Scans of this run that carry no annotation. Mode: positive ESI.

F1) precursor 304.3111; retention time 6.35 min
large (above 40% of base peak)	91.0572, 212.2448, 304.3106
small (below 10%)	92.0608, 213.2479

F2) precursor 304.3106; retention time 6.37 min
large (above 40% of base peak)	91.0570, 212.2447, 304.3102
medium (10-40%)	213.2478
small (below 10%)	92.0605

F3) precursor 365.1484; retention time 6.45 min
large (above 40% of base peak)	365.1471
medium (10-40%)	123.0456, 123.0838
small (below 10%)	109.1031, 121.1059, 135.1220, 139.0108, 237.1172, 277.1850, 363.2637

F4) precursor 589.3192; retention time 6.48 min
large (above 40% of base peak)	180.1079, 299.1493
medium (10-40%)	300.1531, 303.1797, 464.2302
small (below 10%)	123.0830, 169.0910, 181.0881, 209.0837, 304.1867

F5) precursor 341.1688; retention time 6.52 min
large (above 40% of base peak)	105.0364, 163.0802
medium (10-40%)	95.0882, 97.0674, 123.0461, 123.0852, 123.1187, 137.0614, 183.0662, 209.0849

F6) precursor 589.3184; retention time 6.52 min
large (above 40% of base peak)	180.1076, 299.1483, 301.1647
medium (10-40%)	300.1533, 302.1690, 303.1788, 464.2340, 466.2492
small (below 10%)	181.1117, 329.1668

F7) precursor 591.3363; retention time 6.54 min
large (above 40% of base peak)	180.1075, 301.1646
medium (10-40%)	299.1494, 302.1677, 303.1792, 466.2484
small (below 10%)	181.1107, 300.1526, 304.1835, 467.2510

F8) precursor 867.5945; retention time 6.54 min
large (above 40% of base peak)	867.5936
small (below 10%)	97.0684, 123.0830, 137.0603, 181.0905, 195.1067, 197.0858, 209.0859, 237.1192, 795.5702

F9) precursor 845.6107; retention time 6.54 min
large (above 40% of base peak)	131.0736
medium (10-40%)	103.0786, 117.0940, 123.0450, 123.0841, 189.1177, 197.0877
small (below 10%)	137.0602, 179.0737, 181.0894

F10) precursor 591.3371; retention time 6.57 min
large (above 40% of base peak)	301.1647
medium (10-40%)	180.1078, 302.1680, 303.1799, 466.2482
small (below 10%)	181.1105, 299.1495, 304.1834, 365.1483, 467.2515

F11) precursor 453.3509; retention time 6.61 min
large (above 40% of base peak)	95.0886, 259.1777
medium (10-40%)	119.0896, 133.1054, 135.1206, 145.1057, 149.1357, 189.1689, 201.1699, 287.2107

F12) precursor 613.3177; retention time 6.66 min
large (above 40% of base peak)	365.1469, 366.1536, 610.3730, 610.7104
medium (10-40%)	123.0456, 181.0882, 202.0892, 313.1674, 325.1658, 610.0399

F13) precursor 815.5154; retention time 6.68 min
large (above 40% of base peak)	815.5118
small (below 10%)	123.0454, 123.0828, 133.0894, 137.0611, 177.1162, 197.0855, 247.2154, 253.1132, 267.1306

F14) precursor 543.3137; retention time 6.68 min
large (above 40% of base peak)	180.1077, 253.1414
medium (10-40%)	123.0449, 239.1280, 254.1448, 303.1776, 418.2273, 419.2240
small (below 10%)	123.0833, 225.1080

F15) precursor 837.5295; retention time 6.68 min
large (above 40% of base peak)	837.5264
small (below 10%)	89.0628, 123.0457, 133.0900, 197.0866, 223.1026, 295.1627, 365.1479, 381.2005, 443.2366

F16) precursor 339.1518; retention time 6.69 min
large (above 40% of base peak)	105.0360, 163.0804
medium (10-40%)	109.0677, 121.1037, 123.0828, 133.1061, 177.0916, 209.0838
small (below 10%)	109.1034, 111.0835

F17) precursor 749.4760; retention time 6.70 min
large (above 40% of base peak)	749.4700
small (below 10%)	121.0683, 123.0450, 133.0884, 144.0805, 177.1184, 209.0847, 223.1033, 291.2412, 365.1500

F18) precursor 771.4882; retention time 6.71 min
large (above 40% of base peak)	771.4860
small (below 10%)	89.0628, 133.0885, 166.0943, 177.1184, 197.0828, 209.0851, 237.1177, 267.1317, 768.4811

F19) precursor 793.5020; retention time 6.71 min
large (above 40% of base peak)	793.4987
small (below 10%)	89.0623, 123.0446, 133.0900, 137.0606, 177.1179, 197.0839, 211.0982, 321.2481, 790.0226

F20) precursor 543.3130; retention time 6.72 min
large (above 40% of base peak)	180.1075, 253.1410
medium (10-40%)	123.0453, 123.0837, 195.1058, 209.0843, 225.1106, 239.1261, 254.1442, 418.2278

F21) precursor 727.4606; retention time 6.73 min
large (above 40% of base peak)	727.4584
small (below 10%)	89.0619, 121.0689, 123.0456, 123.0850, 133.0907, 177.1185, 181.0898, 247.2124, 365.1477

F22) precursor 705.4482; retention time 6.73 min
large (above 40% of base peak)	705.4448
medium (10-40%)	365.1492
small (below 10%)	89.0616, 133.0891, 144.0810, 165.0955, 177.1180, 247.2120, 366.1520, 702.4354

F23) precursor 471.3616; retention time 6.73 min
large (above 40% of base peak)	471.3605
medium (10-40%)	107.0900, 123.0847, 123.1212, 137.0623, 189.1704, 209.0828, 223.1020, 468.3163, 468.8142

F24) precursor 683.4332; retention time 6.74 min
large (above 40% of base peak)	683.4308
small (below 10%)	89.0626, 123.0447, 133.0899, 137.0611, 177.1176, 209.0851, 247.2152, 341.1680, 365.1493

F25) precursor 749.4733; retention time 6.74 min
large (above 40% of base peak)	749.4719
medium (10-40%)	133.0891, 745.9916
small (below 10%)	113.0625, 123.0460, 137.0628, 197.0854, 209.0854, 329.1648, 746.4862

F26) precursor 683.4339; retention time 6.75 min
large (above 40% of base peak)	683.4324
small (below 10%)	123.0451, 123.0846, 133.0898, 177.1204, 181.0891, 209.0868, 365.1456, 679.9541, 680.4436

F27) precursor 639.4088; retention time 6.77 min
large (above 40% of base peak)	639.4044
small (below 10%)	89.0626, 123.0451, 123.0833, 133.0909, 144.0808, 181.0885, 193.0913, 209.0861, 365.1497

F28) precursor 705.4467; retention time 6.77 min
large (above 40% of base peak)	705.4476
medium (10-40%)	123.0468, 133.0900, 197.0837, 365.1493, 701.9653, 702.4642
small (below 10%)	97.0680, 223.1022, 255.1307

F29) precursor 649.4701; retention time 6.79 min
large (above 40% of base peak)	649.4710
small (below 10%)	123.0462, 123.0848, 133.0909, 137.0620, 166.0976, 181.0883, 183.0683, 237.1142, 329.1663

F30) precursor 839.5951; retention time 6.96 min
large (above 40% of base peak)	839.5944
small (below 10%)	123.0453, 123.0834, 137.0604, 181.0879, 197.0850, 221.1227, 237.1159, 255.1282, 431.2018

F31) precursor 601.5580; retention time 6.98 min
large (above 40% of base peak)	247.2492, 265.2607, 283.2716
medium (10-40%)	139.1157, 149.1373, 153.1304, 167.1473, 181.1647, 233.0847, 266.2635

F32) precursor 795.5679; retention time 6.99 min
large (above 40% of base peak)	795.5674
small (below 10%)	97.0678, 123.0458, 131.0718, 133.0906, 137.0614, 181.0897, 237.1162, 253.1158, 295.1547

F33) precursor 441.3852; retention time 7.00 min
large (above 40% of base peak)	95.0877, 109.1040, 121.1043, 135.1200, 161.1363, 201.1696, 203.1845, 229.2011
medium (10-40%)	137.1353, 163.1530

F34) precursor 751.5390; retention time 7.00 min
large (above 40% of base peak)	751.5386
small (below 10%)	123.0445, 131.0738, 181.0857, 193.0875, 197.0836, 209.0837, 223.1024, 237.1149, 749.5038

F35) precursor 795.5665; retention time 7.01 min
large (above 40% of base peak)	795.5654
small (below 10%)	123.0454, 131.0741, 137.0609, 179.1094, 181.0889, 193.0879, 197.0858, 209.0809, 253.1128

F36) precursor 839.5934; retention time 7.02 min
large (above 40% of base peak)	839.5940
small (below 10%)	123.0443, 181.0893, 197.0814, 209.0850, 237.1177, 265.1131, 267.1299, 385.1942, 837.4550

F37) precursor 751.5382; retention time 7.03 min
large (above 40% of base peak)	751.5393
small (below 10%)	123.0452, 131.0746, 133.0879, 193.0871, 255.1275, 269.1422, 748.4494, 749.4288

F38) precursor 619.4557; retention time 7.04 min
large (above 40% of base peak)	619.4562
small (below 10%)	123.0846, 181.0901, 197.0849, 393.9838, 456.0025, 476.0080, 478.0027, 540.0195, 558.0345

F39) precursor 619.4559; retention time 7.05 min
large (above 40% of base peak)	619.4566
small (below 10%)	351.9695, 393.9836, 455.9995, 476.0068, 478.0050, 540.0215, 558.0315, 617.4409

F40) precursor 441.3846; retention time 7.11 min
large (above 40% of base peak)	95.0877, 121.1041, 135.1201, 149.1364, 161.1369, 163.1522, 175.1529, 203.1845, 215.1853, 229.2014

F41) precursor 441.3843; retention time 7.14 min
large (above 40% of base peak)	95.0876, 121.1040, 135.1201, 149.1360, 161.1366, 163.1522, 175.1524, 203.1847, 215.1847, 229.2011

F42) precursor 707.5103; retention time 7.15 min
large (above 40% of base peak)	707.5109
small (below 10%)	123.0441, 137.0620, 193.0882, 209.0836, 223.1000, 267.1291, 295.1581, 329.1657, 409.2300

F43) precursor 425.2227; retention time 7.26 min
large (above 40% of base peak)	180.9937
medium (10-40%)	134.9871, 152.9978, 162.9826
small (below 10%)	109.1035, 123.0442, 123.0820, 165.0947, 199.0040, 237.1141

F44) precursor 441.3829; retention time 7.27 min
large (above 40% of base peak)	95.0872, 107.0881, 121.1035, 133.1040, 135.1194, 147.1201, 149.1352, 161.1355, 163.1512, 175.1528

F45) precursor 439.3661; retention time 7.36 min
large (above 40% of base peak)	95.0879, 109.1025, 123.0457, 123.0838, 133.1044, 135.1183, 149.1360, 159.1203, 161.1367, 237.1156

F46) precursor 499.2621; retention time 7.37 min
large (above 40% of base peak)	123.0438, 123.0827, 181.0851, 195.1032, 235.1343, 237.1152, 255.1257, 295.1569, 497.2758
medium (10-40%)	499.2637

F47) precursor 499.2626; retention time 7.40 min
large (above 40% of base peak)	123.0444, 123.0832, 181.0885, 195.1034, 237.1144
medium (10-40%)	165.0545, 197.0823, 209.0821, 235.1361, 251.1331

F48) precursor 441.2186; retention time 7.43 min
large (above 40% of base peak)	109.1031, 121.0633, 123.0442, 123.0830, 123.1203, 165.0952, 181.0869, 209.0840, 237.1156, 255.1253

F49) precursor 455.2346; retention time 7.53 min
large (above 40% of base peak)	123.0430, 123.0826, 137.0601, 179.1079, 207.1001, 209.0816
medium (10-40%)	191.1111, 195.1014, 237.1135, 255.1255

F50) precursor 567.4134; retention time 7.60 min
large (above 40% of base peak)	201.1667, 203.1840, 423.3699
medium (10-40%)	109.1029, 123.0432, 175.1517, 177.1670, 215.1821, 323.1492, 424.3707

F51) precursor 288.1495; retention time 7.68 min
large (above 40% of base peak)	173.0650, 175.0446, 187.0441, 189.0602
medium (10-40%)	99.0093, 113.0250, 131.0367, 147.0672, 149.0464, 173.0289

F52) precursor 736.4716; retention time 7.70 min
large (above 40% of base peak)	736.4678
medium (10-40%)	123.0447, 131.0715, 197.0800, 209.0824
small (below 10%)	123.0842, 137.0596, 153.0552, 211.0959, 255.1244

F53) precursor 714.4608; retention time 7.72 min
large (above 40% of base peak)	714.4556
medium (10-40%)	123.0426, 131.0725, 137.0608, 181.0881, 197.0805, 209.0844, 223.0977, 295.1563, 678.4495

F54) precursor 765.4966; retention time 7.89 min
large (above 40% of base peak)	765.4880
medium (10-40%)	123.0429, 131.0718, 137.0594
small (below 10%)	123.0811, 181.0885, 197.0800, 209.0787, 255.1252, 329.1621

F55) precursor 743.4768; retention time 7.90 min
large (above 40% of base peak)	743.4758
medium (10-40%)	123.0428, 131.0710, 137.0576, 181.0858, 209.0807
small (below 10%)	197.0815, 237.1143, 385.1860, 707.4647

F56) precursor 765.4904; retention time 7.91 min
large (above 40% of base peak)	765.4887
medium (10-40%)	123.0431, 131.0719
small (below 10%)	181.0855, 197.0789, 209.0805, 237.1131, 255.1246, 381.1955, 729.4742

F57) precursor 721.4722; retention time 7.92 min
large (above 40% of base peak)	117.0929, 123.0426, 123.0818, 131.0703, 137.0603, 197.0814, 209.0815, 295.1564, 329.1634, 341.1627

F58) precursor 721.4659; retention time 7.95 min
large (above 40% of base peak)	721.4602
medium (10-40%)	123.0438, 195.1007, 197.0806
small (below 10%)	131.0712, 137.0586, 181.0843, 209.0803, 211.0973, 329.1589

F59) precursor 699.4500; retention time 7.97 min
large (above 40% of base peak)	699.4471
medium (10-40%)	97.0650, 123.0424, 137.0585, 179.0685, 193.0847, 197.0802, 209.0800, 237.1139, 397.1852

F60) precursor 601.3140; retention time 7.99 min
large (above 40% of base peak)	601.3171
medium (10-40%)	123.0424, 137.0580, 181.0848, 197.0813, 209.0811, 295.1552, 315.1021, 329.1630, 341.1605

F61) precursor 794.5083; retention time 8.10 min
large (above 40% of base peak)	794.5041
medium (10-40%)	131.0696
small (below 10%)	123.0410, 123.0802, 137.0589, 195.1006, 209.0792, 237.1096, 251.1302, 403.1917

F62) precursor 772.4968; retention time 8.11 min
large (above 40% of base peak)	772.4906
medium (10-40%)	131.0704, 209.0776
small (below 10%)	123.0423, 123.0818, 137.0574, 195.1022, 197.0807, 237.1126, 267.1246

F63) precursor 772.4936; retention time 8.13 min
large (above 40% of base peak)	772.4919
medium (10-40%)	123.0420
small (below 10%)	123.0789, 131.0698, 137.0571, 181.0840, 197.0764, 237.1136, 251.1266, 295.1497

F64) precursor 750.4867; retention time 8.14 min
large (above 40% of base peak)	750.4784
medium (10-40%)	123.0413, 131.0701
small (below 10%)	137.0577, 181.0824, 197.0792, 209.0778, 237.1106, 255.1211, 714.4653

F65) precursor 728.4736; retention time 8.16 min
large (above 40% of base peak)	728.4637
medium (10-40%)	123.0418, 209.0785
small (below 10%)	181.0844, 195.1008, 197.0792, 223.0953, 237.1106, 255.1218, 329.1572

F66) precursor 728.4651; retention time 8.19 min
large (above 40% of base peak)	728.4609
medium (10-40%)	123.0420, 123.0802, 193.0845, 209.0804, 237.1090, 255.1190, 295.1536, 369.1880, 385.1835

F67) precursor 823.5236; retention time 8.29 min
large (above 40% of base peak)	823.5209
medium (10-40%)	131.0701
small (below 10%)	117.0904, 123.0418, 123.0807, 197.0781, 237.1092, 255.1196, 820.2117, 820.4696

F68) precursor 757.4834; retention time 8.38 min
large (above 40% of base peak)	757.4778
medium (10-40%)	123.0410, 209.0776, 255.1189
small (below 10%)	123.0806, 137.0570, 193.0836, 197.0782, 237.1079, 267.1211

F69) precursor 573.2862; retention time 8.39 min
large (above 40% of base peak)	123.0408, 137.0569, 181.0834, 195.0994, 197.0789, 311.1464, 329.1564
medium (10-40%)	193.0815, 237.1098, 295.1501

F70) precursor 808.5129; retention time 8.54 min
large (above 40% of base peak)	808.5084
medium (10-40%)	131.0686, 197.0775
small (below 10%)	123.0388, 123.0780, 209.0778, 223.0915, 237.1077, 255.1194, 269.1363

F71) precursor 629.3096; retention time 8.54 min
large (above 40% of base peak)	123.0392, 123.0792, 137.0549, 181.0815, 195.0968, 197.0767, 237.1070, 295.1503, 311.1432, 329.1544

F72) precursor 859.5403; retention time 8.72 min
large (above 40% of base peak)	859.5390
medium (10-40%)	123.0398
small (below 10%)	131.0684, 195.0966, 223.0925, 237.1051, 255.1145, 311.1432, 425.2141, 858.0148

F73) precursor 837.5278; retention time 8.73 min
large (above 40% of base peak)	837.5270
medium (10-40%)	123.0391, 255.1174
small (below 10%)	117.0882, 137.0552, 195.0969, 197.0758, 209.0748, 237.1082, 329.1523

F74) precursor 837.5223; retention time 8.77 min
large (above 40% of base peak)	837.5239
medium (10-40%)	97.0632, 123.0409, 123.0776, 137.0539, 197.0753, 209.0747, 237.1056, 255.1164, 311.1412

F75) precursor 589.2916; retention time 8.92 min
large (above 40% of base peak)	301.1512
medium (10-40%)	123.0388, 302.1543, 329.1533
small (below 10%)	123.0779, 137.0559, 197.0755, 237.1069, 255.1160, 587.4507

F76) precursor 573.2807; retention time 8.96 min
large (above 40% of base peak)	123.0398, 181.0803, 195.0962, 197.0751, 209.0762, 237.1061, 311.1408, 329.1532, 571.2717
medium (10-40%)	137.0556

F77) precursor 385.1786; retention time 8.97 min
large (above 40% of base peak)	123.0402, 123.0783, 139.0735, 183.0602, 237.1069, 255.1178
medium (10-40%)	121.0608, 179.0671, 181.0811, 197.0770

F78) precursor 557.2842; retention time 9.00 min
large (above 40% of base peak)	123.0402, 181.0806, 195.0969, 197.0755, 237.1090, 267.1166, 295.1483
medium (10-40%)	193.0814, 255.1156, 311.1420

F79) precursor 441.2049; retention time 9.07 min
large (above 40% of base peak)	123.0397, 123.0787, 193.0793, 195.0967, 237.1065, 251.1232, 255.1156
medium (10-40%)	179.0676, 197.0750, 209.0761

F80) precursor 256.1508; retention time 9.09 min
large (above 40% of base peak)	137.0938
medium (10-40%)	95.0836, 97.0638, 109.0994, 119.0835, 121.1006, 123.0789, 139.0727, 179.1044
small (below 10%)	109.0627

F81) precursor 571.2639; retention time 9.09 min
large (above 40% of base peak)	123.0392, 137.0552, 181.0810, 193.0811, 197.0775, 209.0755, 237.1092, 255.1169, 295.1498, 329.1516

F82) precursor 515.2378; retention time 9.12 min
large (above 40% of base peak)	123.0391, 123.0778, 137.0537, 179.0653, 181.0816, 195.0954, 197.0758, 209.0751, 237.1054, 267.1168

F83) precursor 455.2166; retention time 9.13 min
large (above 40% of base peak)	123.0390, 123.0772, 209.0744
medium (10-40%)	95.0838, 109.0983, 137.0549, 195.0951, 197.0740, 237.1060, 267.1152

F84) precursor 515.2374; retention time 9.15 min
large (above 40% of base peak)	123.0384, 123.0786, 137.0560, 181.0800, 197.0733, 223.0886, 237.1063, 255.1146, 256.2581, 267.1145

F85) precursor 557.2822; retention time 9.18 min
large (above 40% of base peak)	123.0393, 123.0773, 181.0811, 197.0766, 209.0736, 237.1054, 295.1478, 311.1422
medium (10-40%)	137.0549, 557.2812

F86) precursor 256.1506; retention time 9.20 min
large (above 40% of base peak)	137.0936
medium (10-40%)	95.0831, 97.0637, 98.0587, 109.0996, 111.0792, 123.0771, 133.0993, 139.0721, 179.1048

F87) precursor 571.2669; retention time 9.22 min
large (above 40% of base peak)	123.0390, 137.0556, 181.0799, 195.0968, 197.0759, 209.0749, 237.1074, 325.1589, 329.1537
medium (10-40%)	253.1001

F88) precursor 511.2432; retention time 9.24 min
large (above 40% of base peak)	97.0628, 123.0387, 123.0779, 181.0823, 193.0811, 209.0756, 237.1064, 267.1171
medium (10-40%)	179.1014, 283.2576

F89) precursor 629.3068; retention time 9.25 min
large (above 40% of base peak)	123.0389, 137.0557, 181.0790, 197.0754, 209.0743, 255.1150, 267.1171, 311.1435, 323.1426, 329.1522

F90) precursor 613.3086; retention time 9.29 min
large (above 40% of base peak)	123.0403, 123.0775, 137.0560, 181.0819, 193.0805, 209.0752, 255.1171, 295.1475, 311.1424, 329.1524

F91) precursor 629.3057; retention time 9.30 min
large (above 40% of base peak)	123.0407, 123.0779, 137.0555, 181.0808, 195.0977, 197.0765, 209.0755, 255.1176, 323.1459, 329.1516

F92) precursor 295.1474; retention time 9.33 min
large (above 40% of base peak)	123.0783, 179.0660, 237.1062
medium (10-40%)	109.0620, 109.0997, 123.0418, 137.0935, 179.1037, 235.0908, 295.1458

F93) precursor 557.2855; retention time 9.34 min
large (above 40% of base peak)	123.0390, 123.0791, 181.0821, 195.0973, 197.0753, 209.0748, 237.1069, 267.1168, 295.1469, 311.1434

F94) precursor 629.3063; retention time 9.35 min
large (above 40% of base peak)	123.0404, 137.0562, 181.0799, 237.1066, 255.1175, 323.1442, 329.1517, 341.1541
medium (10-40%)	197.0748, 325.1566

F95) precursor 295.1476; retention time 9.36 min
large (above 40% of base peak)	123.0788, 179.0651, 237.1062
medium (10-40%)	109.0992, 123.0406, 137.0927, 195.0966, 235.0905, 293.1326, 295.1452

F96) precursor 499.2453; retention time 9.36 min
large (above 40% of base peak)	123.0398, 123.0782, 137.0547, 181.0822, 197.0758, 209.0750, 237.1067, 255.1179, 295.1489
medium (10-40%)	195.0975

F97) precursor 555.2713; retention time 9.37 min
large (above 40% of base peak)	123.0391, 181.0813, 195.0968, 209.0747, 237.1062, 251.1222, 295.1467
medium (10-40%)	197.0752, 223.0912, 311.1412

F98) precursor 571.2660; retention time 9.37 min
large (above 40% of base peak)	123.0396, 123.0790, 137.0556, 181.0813, 195.0977, 197.0761, 209.0765, 237.1084, 311.1417, 329.1526

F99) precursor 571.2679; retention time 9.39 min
large (above 40% of base peak)	123.0394, 123.0784, 137.0557, 181.0807, 195.0963, 197.0760, 251.1213, 255.1166, 329.1521
medium (10-40%)	237.1084

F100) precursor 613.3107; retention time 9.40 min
large (above 40% of base peak)	123.0396, 137.0547, 181.0809, 197.0766, 209.0753, 237.1044, 295.1468, 311.1462, 329.1538, 611.2994

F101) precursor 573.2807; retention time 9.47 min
large (above 40% of base peak)	123.0392, 123.0789, 137.0547, 181.0809, 195.0976, 197.0751, 237.1069, 255.1189, 329.1508, 571.4669

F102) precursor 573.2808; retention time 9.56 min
large (above 40% of base peak)	123.0400, 123.0792, 137.0557, 181.0808, 197.0775, 209.0758, 237.1067, 255.1179, 329.1533, 571.4581

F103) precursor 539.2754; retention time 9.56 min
large (above 40% of base peak)	123.0395, 123.0785, 179.0651, 181.0810, 195.0972, 235.1277, 237.1056, 282.2762, 295.1120, 295.1482

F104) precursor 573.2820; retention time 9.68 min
large (above 40% of base peak)	123.0398, 123.0783, 137.0554, 181.0818, 195.0972, 197.0761, 237.1085, 255.1171, 329.1540, 571.4613

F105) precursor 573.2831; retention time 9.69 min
large (above 40% of base peak)	123.0403, 123.0791, 137.0550, 181.0814, 195.0962, 197.0765, 237.1069, 255.1187, 329.1537, 571.4626

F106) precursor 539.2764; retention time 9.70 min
large (above 40% of base peak)	123.0404, 123.0793, 123.1157, 181.0818, 195.0965, 223.0918, 237.1064, 282.2757, 295.1121, 295.1496

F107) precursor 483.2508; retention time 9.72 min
large (above 40% of base peak)	123.0403, 123.0786, 179.1020, 181.0817, 209.0775, 237.1076, 295.1479
medium (10-40%)	195.0985, 223.0915, 481.2426

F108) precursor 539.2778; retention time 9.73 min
large (above 40% of base peak)	109.1000, 123.0403, 123.0788, 123.1149, 181.0831, 237.1069, 282.2750, 295.1127, 295.1490, 365.1641

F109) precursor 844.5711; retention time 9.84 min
large (above 40% of base peak)	844.5712
medium (10-40%)	117.0895, 123.0405
small (below 10%)	123.0781, 137.0562, 175.1306, 195.0985, 233.1719, 237.1074, 295.1491

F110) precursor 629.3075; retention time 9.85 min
large (above 40% of base peak)	123.0403, 123.0784, 181.0813, 197.0764, 255.1183, 329.1549
medium (10-40%)	183.0605, 237.1078, 311.1436, 323.1443

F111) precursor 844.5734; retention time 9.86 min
large (above 40% of base peak)	844.5718
medium (10-40%)	117.0889, 123.0399, 175.1312, 181.0823, 237.1063, 255.1163
small (below 10%)	137.0550, 209.0769, 233.1713

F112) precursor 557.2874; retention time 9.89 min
large (above 40% of base peak)	97.0633, 123.0396, 123.0786, 137.0560, 137.0932, 181.0827, 195.0970, 197.0766, 237.1083, 295.1483

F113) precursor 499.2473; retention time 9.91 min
large (above 40% of base peak)	123.0396, 123.0794, 137.0561, 179.0651, 181.0813, 197.0767, 235.1294, 237.1068, 255.1185, 295.1488

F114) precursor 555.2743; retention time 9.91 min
large (above 40% of base peak)	123.0409, 123.0783, 137.0564, 181.0822, 193.0820, 195.0970, 237.1066, 251.1244, 295.1476, 311.1428

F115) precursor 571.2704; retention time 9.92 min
large (above 40% of base peak)	123.0411, 123.0794, 137.0567, 181.0825, 195.0968, 197.0775, 209.0763, 237.1085, 255.1205, 295.1501

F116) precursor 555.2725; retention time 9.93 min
large (above 40% of base peak)	123.0400, 123.0789, 137.0558, 181.0823, 195.0992, 197.0771, 237.1079, 295.1118, 295.1476, 311.1445

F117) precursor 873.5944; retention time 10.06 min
large (above 40% of base peak)	873.5945
medium (10-40%)	117.0893, 175.1295
small (below 10%)	115.0738, 123.0409, 123.0791, 195.0972, 209.0775, 223.0907, 253.1035

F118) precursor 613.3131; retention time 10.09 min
large (above 40% of base peak)	123.0402, 123.0797, 181.0821, 197.0773, 237.1077, 295.1514, 311.1422, 325.1582, 329.1541, 341.1533

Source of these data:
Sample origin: Homo sapiens
MS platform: maXis
Method: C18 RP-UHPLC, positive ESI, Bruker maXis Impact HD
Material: feces (swab extract)
Extract: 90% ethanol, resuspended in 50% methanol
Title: feeding study
